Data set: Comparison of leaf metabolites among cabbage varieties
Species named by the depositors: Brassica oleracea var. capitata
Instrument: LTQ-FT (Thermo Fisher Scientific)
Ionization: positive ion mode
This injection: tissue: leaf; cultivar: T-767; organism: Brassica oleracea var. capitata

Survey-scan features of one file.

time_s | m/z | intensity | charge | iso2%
2806 | 269.815 | 1.2e4 | - | -
2806 | 811.905 | 1.0e4 | - | -
2806 | 1104.703 | 1.0e4 | - | -
2806 | 643.587 | 9.7e3 | - | -
2808 | 235.165 | 1.4e4 | - | -
2811 | 308.000 | 2.9e4 | - | -
2811 | 377.032 | 1.6e4 | - | -
2811 | 223.639 | 1.1e4 | - | -
2813 | 541.614 | 8.2e3 | - | -
2815 | 327.271 | 3.5e4 | - | -
2815 | 381.026 | 6.9e3 | - | -
2816 | 1123.715 | 4.4e4 | - | -
2816 | 376.022 | 1.5e4 | - | -
2816 | 726.442 | 9.8e3 | - | -
2818 | 641.271 | 1.7e4 | - | -
2818 | 727.379 | 1.1e4 | - | -
2818 | 397.382 | 1.0e4 | - | -
2821 | 381.035 | 4.2e4 | - | -
2821 | 1125.724 | 1.0e4 | - | -
2823 | 327.271 | 3.1e4 | - | -
2823 | 1101.765 | 9.1e3 | - | -
2824 | 541.281 | 3.0e4 | - | -
2824 | 308.000 | 2.8e4 | - | -
2826 | 630.191 | 1.5e4 | - | -
2826 | 858.558 | 1.5e4 | - | -
2826 | 269.809 | 9.9e3 | - | -
2826 | 703.212 | 8.6e3 | - | -
2826 | 540.957 | 8.2e3 | - | -
2826 | 554.155 | 7.0e3 | - | -
2826 | 1083.688 | 6.6e3 | - | -
2827 | 266.232 | 2.6e4 | - | -
2827 | 810.956 | 9.5e3 | - | -
2829 | 727.348 | 1.5e4 | - | -
2831 | 311.995 | 1.2e4 | - | -
2831 | 377.048 | 1.2e4 | - | -
2832 | 998.627 | 9.1e3 | - | -
2836 | 1104.706 | 1.0e4 | - | -
2839 | 380.022 | 2.7e4 | - | -
2839 | 495.114 | 1.9e4 | - | -
2839 | 470.357 | 1.8e4 | - | -
2839 | 249.206 | 1.3e4 | - | -
2839 | 1102.621 | 1.1e4 | - | -
2839 | 307.995 | 7.7e3 | - | -
2839 | 382.036 | 6.4e3 | - | -
2841 | 703.213 | 8.8e3 | - | -
2841 | 1123.794 | 8.2e3 | - | -
2842 | 327.271 | 3.1e4 | - | -
2842 | 235.165 | 1.8e4 | - | -
2842 | 727.349 | 1.7e4 | - | -
2842 | 810.939 | 1.3e4 | - | -
2842 | 1084.691 | 1.1e4 | - | -
2842 | 1125.758 | 8.3e3 | - | -
2842 | 609.314 | 8.0e3 | - | -
2845 | 308.000 | 3.3e4 | - | -
2845 | 359.743 | 1.3e4 | - | -
2845 | 338.342 | 7.1e3 | - | -
2847 | 235.165 | 1.7e4 | - | -
2847 | 555.182 | 6.8e3 | - | -
2849 | 727.379 | 1.5e4 | - | -
2849 | 519.138 | 1.3e4 | - | -
2849 | 379.045 | 9.3e3 | - | -
2849 | 223.641 | 8.9e3 | - | -
2850 | 1124.721 | 3.3e4 | - | -
2850 | 818.413 | 1.7e4 | - | -
2850 | 811.880 | 8.7e3 | - | -
2852 | 554.189 | 6.0e3 | - | -
2853 | 327.271 | 3.3e4 | - | -
2853 | 309.998 | 2.7e4 | - | -
2853 | 345.282 | 1.6e4 | - | -
2855 | 266.232 | 2.9e4 | - | -
2855 | 1120.652 | 5.6e3 | - | -
2857 | 309.997 | 2.6e4 | - | -
2857 | 391.284 | 1.1e4 | - | -
2857 | 1118.764 | 8.6e3 | - | -
2857 | 376.051 | 7.8e3 | - | -
2857 | 611.167 | 7.3e3 | - | -
2858 | 811.401 | 2.5e4 | - | -
2860 | 524.371 | 3.0e4 | - | -
2862 | 376.022 | 1.3e4 | - | -
2862 | 269.814 | 1.0e4 | - | -
2862 | 1121.734 | 7.9e3 | - | -
2863 | 981.473 | 2.0e4 | - | -
2863 | 608.267 | 1.1e4 | - | -
2863 | 811.904 | 1.1e4 | - | -
2865 | 309.997 | 3.0e4 | - | -
2865 | 381.027 | 6.5e3 | - | -
2865 | 309.991 | 4.9e3 | - | -
2866 | 1125.723 | 1.3e4 | - | -
2866 | 1043.654 | 1.0e4 | - | -
2866 | 554.155 | 6.4e3 | - | -
2868 | 327.271 | 3.3e4 | - | -
2868 | 703.214 | 1.1e4 | - | -
2868 | 1104.705 | 9.0e3 | - | -
2870 | 381.035 | 3.7e4 | - | -
2870 | 345.282 | 1.8e4 | - | -
2870 | 810.956 | 8.5e3 | - | -
2870 | 540.928 | 6.7e3 | - | -
2871 | 310.310 | 1.8e4 | - | -
2871 | 1100.714 | 1.0e4 | - | -
2871 | 237.187 | 9.8e3 | - | -
2871 | 776.233 | 9.7e3 | - | -
2871 | 811.877 | 5.3e3 | - | -
2873 | 235.165 | 2.9e4 | - | -
2873 | 1002.600 | 1.7e4 | - | -
2874 | 840.547 | 1.8e4 | - | -
2874 | 359.742 | 1.2e4 | - | -
2876 | 1495.690 | 1.6e4 | - | -
2876 | 628.207 | 6.0e3 | - | -
2878 | 266.232 | 2.6e4 | - | -
2878 | 612.289 | 1.3e4 | - | -
2878 | 579.271 | 7.7e3 | - | -
2878 | 379.047 | 7.3e3 | - | -
2878 | 235.161 | 7.0e3 | - | -
2879 | 698.448 | 2.3e4 | 1 | -
2879 | 810.436 | 1.6e4 | - | -
2879 | 1101.633 | 1.1e4 | - | -
2882 | 249.206 | 1.5e4 | - | -
2882 | 311.994 | 1.2e4 | - | -
2882 | 307.994 | 7.4e3 | - | -
2884 | 703.213 | 9.8e3 | - | -
2884 | 811.899 | 5.7e3 | - | -
2886 | 327.271 | 3.5e4 | - | -
2886 | 235.165 | 2.2e4 | - | -
2886 | 1139.575 | 1.6e4 | - | -
2886 | 269.813 | 1.2e4 | - | -
2886 | 704.211 | 7.6e3 | - | -
2887 | 381.035 | 4.2e4 | 1 | -
2887 | 308.000 | 3.7e4 | - | -
2887 | 556.173 | 2.3e4 | - | -
2887 | 710.447 | 1.2e4 | - | -
2887 | 1118.765 | 1.0e4 | - | -
2887 | 1102.615 | 9.5e3 | - | -
2887 | 1101.768 | 8.8e3 | - | -
2889 | 693.420 | 2.3e4 | - | -
2889 | 539.631 | 1.7e4 | - | -
2889 | 378.048 | 9.5e3 | - | -
2890 | 377.046 | 1.1e4 | - | -
2892 | 850.251 | 9.1e3 | - | -
2894 | 1139.615 | 1.1e4 | - | -
2895 | 376.021 | 1.7e4 | - | -
2895 | 378.019 | 1.4e4 | - | -
2895 | 609.238 | 1.4e4 | - | -
2895 | 223.644 | 1.1e4 | - | -
2895 | 1121.731 | 9.5e3 | - | -
2897 | 308.000 | 3.1e4 | - | -
2897 | 541.281 | 3.0e4 | - | -
2897 | 643.587 | 1.1e4 | - | -
2897 | 686.447 | 1.1e4 | - | -
2897 | 1127.691 | 9.6e3 | - | -
2897 | 1124.794 | 9.2e3 | - | -
2897 | 1123.791 | 7.5e3 | - | -
2899 | 810.454 | 1.1e4 | - | -
2899 | 1125.758 | 9.0e3 | - | -
2900 | 382.029 | 3.2e4 | - | -
2900 | 776.232 | 1.5e4 | - | -
2902 | 381.035 | 3.8e4 | - | -
2902 | 345.282 | 2.0e4 | - | -
2902 | 235.161 | 6.5e3 | - | -
2907 | 811.903 | 1.3e4 | - | -
2907 | 359.751 | 1.2e4 | - | -
2909 | 727.348 | 2.0e4 | - | -
2909 | 718.574 | 1.8e4 | - | -
2909 | 1102.769 | 8.8e3 | - | -
2910 | 223.641 | 6.9e3 | - | -
2912 | 235.165 | 2.7e4 | - | -
2912 | 702.213 | 2.5e4 | - | -
2912 | 738.549 | 2.0e4 | - | -
2912 | 716.584 | 1.5e4 | - | -
2912 | 376.021 | 1.4e4 | - | -
2912 | 818.915 | 1.3e4 | - | -
2912 | 311.995 | 1.1e4 | - | -
2912 | 539.641 | 1.1e4 | - | -
2914 | 266.232 | 2.4e4 | - | -
2914 | 379.047 | 5.2e3 | - | -
2916 | 1060.682 | 1.8e4 | - | -
2916 | 981.975 | 1.6e4 | - | -
2916 | 810.939 | 1.1e4 | 2 | -
2916 | 540.605 | 1.0e4 | - | -
2916 | 381.026 | 6.7e3 | - | -
2917 | 345.282 | 2.0e4 | - | -
2917 | 540.593 | 8.3e3 | - | -
2919 | 327.271 | 3.4e4 | - | -
2919 | 391.284 | 1.2e4 | - | -
2919 | 1101.768 | 9.9e3 | - | -
2919 | 611.167 | 7.9e3 | - | -
2921 | 716.535 | 2.7e4 | - | -
2921 | 1142.659 | 1.3e4 | - | -
2922 | 308.000 | 3.3e4 | - | -
2922 | 235.165 | 2.8e4 | - | -
2922 | 1101.633 | 1.0e4 | - | -
2922 | 1102.619 | 1.0e4 | - | -
2922 | 777.233 | 8.3e3 | - | -
2924 | 309.997 | 2.8e4 | - | -
2924 | 698.447 | 2.0e4 | - | -
2924 | 378.018 | 1.6e4 | - | -
2924 | 716.596 | 1.0e4 | - | -
2926 | 716.553 | 2.0e4 | - | -
2926 | 1324.842 | 1.8e4 | 1 | -
2927 | 1123.506 | 7.5e3 | - | -
2929 | 235.185 | 1.3e4 | - | -
2929 | 727.304 | 5.9e3 | - | -
2931 | 381.035 | 4.3e4 | - | -
2931 | 1121.732 | 1.4e4 | - | -
2931 | 540.622 | 7.3e3 | - | -
2932 | 235.165 | 3.2e4 | - | -
2932 | 1061.682 | 9.5e3 | - | -
2932 | 810.342 | 5.8e3 | - | -
2934 | 628.171 | 1.2e4 | - | -
2934 | 223.646 | 9.5e3 | - | -
2934 | 710.447 | 8.6e3 | - | -
2934 | 810.956 | 8.1e3 | - | -
2934 | 1101.766 | 7.7e3 | - | -
2936 | 1124.721 | 4.2e4 | - | -
2936 | 378.018 | 1.4e4 | - | -
2936 | 497.112 | 1.1e4 | - | -
2938 | 266.232 | 2.2e4 | - | -
2938 | 729.368 | 1.2e4 | - | -
2939 | 493.117 | 2.4e4 | - | -
2939 | 1168.695 | 8.0e3 | - | -
2941 | 382.029 | 3.2e4 | - | -
2944 | 345.282 | 2.0e4 | - | -
2944 | 1118.652 | 1.5e4 | - | -
2944 | 1067.645 | 1.1e4 | - | -
2944 | 540.928 | 8.8e3 | - | -
2944 | 377.049 | 8.5e3 | - | -
2946 | 308.000 | 3.0e4 | - | -
2946 | 327.271 | 2.9e4 | - | -
2946 | 612.289 | 1.3e4 | - | -
2946 | 982.476 | 1.2e4 | - | -
2946 | 1139.694 | 9.1e3 | - | -
2946 | 728.332 | 8.1e3 | - | -
2948 | 811.440 | 6.8e3 | - | -
2950 | 1124.539 | 1.2e4 | - | -
2950 | 1102.635 | 1.2e4 | - | -
2950 | 1139.616 | 8.5e3 | - | -
2951 | 235.165 | 4.1e4 | 1 | -
2951 | 309.998 | 2.8e4 | - | -
2951 | 235.174 | 1.0e4 | - | -
2951 | 810.453 | 7.2e3 | - | -
2954 | 551.853 | 1.6e4 | - | -
2956 | 810.939 | 1.1e4 | - | -
2958 | 1107.678 | 9.0e3 | - | -
2958 | 1139.726 | 8.4e3 | - | -
2959 | 1121.639 | 1.7e4 | - | -
2959 | 1160.732 | 1.3e4 | - | -
2959 | 381.026 | 5.7e3 | - | -
2959 | 309.004 | 5.1e3 | - | -
2961 | 981.473 | 1.5e4 | - | -
2961 | 556.441 | 1.0e4 | - | -
2961 | 628.208 | 7.0e3 | - | -
2964 | 641.270 | 1.6e4 | - | -
2964 | 811.459 | 7.4e3 | - | -
2966 | 1127.692 | 1.2e4 | - | -
2966 | 851.252 | 1.0e4 | - | -
2967 | 610.306 | 1.4e4 | - | -
2967 | 328.274 | 7.1e3 | - | -
2969 | 381.035 | 3.7e4 | - | -
2969 | 379.047 | 6.5e3 | - | -
2970 | 403.232 | 2.4e4 | - | -
2970 | 960.663 | 1.4e4 | - | -
2970 | 609.316 | 5.1e3 | - | -
2972 | 811.902 | 1.2e4 | - | -
2974 | 308.000 | 3.6e4 | - | -
2974 | 327.271 | 2.9e4 | - | -
2974 | 376.052 | 7.4e3 | - | -
2975 | 382.029 | 3.3e4 | - | -
2975 | 1125.616 | 1.6e4 | - | -
2975 | 359.743 | 1.3e4 | - | -
2975 | 1140.701 | 8.7e3 | - | -
2975 | 540.594 | 6.4e3 | - | -
2977 | 1200.762 | 1.4e4 | - | -
2978 | 1124.721 | 4.2e4 | - | -
2978 | 378.018 | 1.2e4 | - | -
2980 | 630.191 | 1.7e4 | - | -
2980 | 644.495 | 1.0e4 | - | -
2982 | 376.022 | 2.0e4 | - | -
2982 | 703.213 | 1.4e4 | - | -
2985 | 380.015 | 6.1e3 | - | -
2987 | 1015.501 | 1.6e4 | - | -
2987 | 1101.763 | 1.3e4 | 1 | -
2988 | 606.306 | 1.3e4 | - | -
2988 | 810.939 | 1.1e4 | - | -
2992 | 1041.781 | 1.4e4 | - | -
2992 | 1220.779 | 1.4e4 | - | -
2992 | 1121.732 | 1.3e4 | - | -
2994 | 1122.536 | 1.4e4 | - | -
2994 | 537.149 | 1.0e4 | - | -
2996 | 769.471 | 1.8e4 | - | -
2996 | 747.522 | 1.0e4 | - | -
2997 | 223.646 | 1.4e4 | - | -
2997 | 818.913 | 1.1e4 | - | -
2997 | 1133.742 | 1.1e4 | - | -
2997 | 1120.646 | 6.8e3 | - | -
2999 | 308.000 | 3.5e4 | - | -
2999 | 785.460 | 2.0e4 | - | -
2999 | 778.547 | 1.9e4 | - | -
2999 | 376.022 | 1.9e4 | - | -
2999 | 608.267 | 1.4e4 | - | -
2999 | 377.047 | 1.3e4 | - | -
2999 | 818.563 | 1.1e4 | - | -
2999 | 1102.638 | 9.8e3 | - | -
3001 | 1140.577 | 1.3e4 | - | -
3001 | 1126.526 | 7.7e3 | - | -
3003 | 1183.666 | 3.0e4 | 2 | -
3003 | 1219.780 | 2.7e4 | - | -
3003 | 864.584 | 2.7e4 | 1 | -
3003 | 585.429 | 2.6e4 | 1 | -
3003 | 1043.656 | 2.0e4 | - | -
3003 | 770.452 | 8.9e3 | - | -
3004 | 817.558 | 2.4e4 | - | -
3004 | 626.478 | 2.3e4 | - | -
3004 | 556.442 | 1.8e4 | - | -
3004 | 1139.730 | 7.9e3 | - | -
3006 | 266.232 | 1.9e4 | - | -
3006 | 1061.686 | 1.8e4 | - | -
3006 | 1119.652 | 1.8e4 | - | -
3006 | 1132.741 | 1.5e4 | - | -
3006 | 747.468 | 1.1e4 | - | -
3006 | 382.039 | 7.9e3 | - | -
3006 | 742.356 | 7.9e3 | - | -
3008 | 609.270 | 3.4e4 | - | -
3008 | 1185.171 | 2.0e4 | - | -
3008 | 585.440 | 1.2e4 | - | -
3008 | 738.479 | 1.1e4 | - | -
3008 | 747.489 | 9.1e3 | - | -
3010 | 235.165 | 2.4e4 | - | -
3010 | 539.627 | 1.4e4 | - | -
3010 | 1123.793 | 1.3e4 | - | -
3010 | 1104.706 | 1.2e4 | - | -
3010 | 585.472 | 1.2e4 | - | -
3010 | 378.048 | 1.1e4 | - | -
3011 | 493.117 | 3.2e4 | - | -
3011 | 769.449 | 1.4e4 | - | -
3013 | 512.416 | 2.5e4 | - | -
3013 | 991.559 | 1.5e4 | - | -
3013 | 850.252 | 1.3e4 | - | -
3015 | 308.000 | 3.6e4 | - | -
3015 | 1218.777 | 3.1e4 | - | -
3015 | 1200.764 | 1.3e4 | - | -
3015 | 1120.663 | 8.2e3 | - | -
3017 | 541.282 | 2.5e4 | - | -
3017 | 612.289 | 1.2e4 | - | -
3019 | 380.038 | 2.7e4 | - | -
3019 | 641.270 | 1.6e4 | - | -
3019 | 1127.690 | 1.2e4 | - | -
3019 | 1107.702 | 1.2e4 | - | -
3019 | 381.028 | 8.2e3 | - | -
3019 | 235.161 | 6.9e3 | - | -
3020 | 223.648 | 1.3e4 | - | -
3020 | 704.210 | 1.2e4 | - | -
3024 | 726.344 | 3.2e4 | 1 | -
3024 | 309.997 | 3.1e4 | - | -
3024 | 1101.616 | 1.5e4 | 1 | -
3024 | 519.138 | 8.7e3 | - | -
3024 | 307.994 | 7.0e3 | - | -
3026 | 382.029 | 3.8e4 | - | -
3026 | 235.185 | 1.5e4 | - | -
3026 | 311.995 | 1.0e4 | - | -
3026 | 249.206 | 9.6e3 | - | -
3028 | 468.389 | 2.7e4 | - | -
3028 | 376.021 | 1.8e4 | - | -
3029 | 1118.763 | 1.4e4 | - | -
3029 | 1104.712 | 6.5e3 | - | -
3031 | 733.532 | 4.2e4 | - | -
3031 | 327.271 | 8.0e3 | - | -
3033 | 311.001 | 9.7e3 | - | -
3035 | 732.489 | 1.3e4 | - | -
3035 | 1101.631 | 1.3e4 | 1 | -
3036 | 612.290 | 8.6e3 | - | -
3036 | 1141.578 | 7.7e3 | - | -
3038 | 1340.836 | 4.2e4 | 1 | 33
3038 | 754.545 | 3.2e4 | 1 | -
3038 | 223.650 | 1.5e4 | - | -
3038 | 424.363 | 1.3e4 | - | -
3038 | 376.061 | 8.1e3 | - | -
3040 | 732.593 | 4.1e4 | 1 | -
3040 | 1176.696 | 4.0e4 | 1 | -
3040 | 732.501 | 2.4e4 | 1 | -
3040 | 704.210 | 1.4e4 | - | -
3041 | 309.997 | 3.4e4 | - | -
3041 | 235.165 | 2.9e4 | - | -
3041 | 1083.688 | 2.5e4 | - | -
3041 | 611.169 | 1.1e4 | - | -
3043 | 642.210 | 1.0e4 | - | -
3043 | 1102.771 | 1.0e4 | - | -
3045 | 726.344 | 3.5e4 | - | -
3045 | 770.517 | 1.0e4 | - | -
3047 | 1101.610 | 1.1e4 | - | -
3047 | 1297.365 | 9.9e3 | - | -
3047 | 925.275 | 9.6e3 | - | -
3047 | 345.282 | 9.4e3 | - | -
3047 | 628.169 | 8.9e3 | - | -
3047 | 609.315 | 8.1e3 | - | -
3047 | 812.418 | 7.9e3 | - | -
3049 | 1176.194 | 2.9e4 | 1 | -
3049 | 541.281 | 2.0e4 | - | -
3049 | 1220.776 | 8.2e3 | - | -
3049 | 1123.824 | 6.9e3 | - | -
3050 | 380.337 | 1.0e4 | - | -
3052 | 235.165 | 2.7e4 | - | -
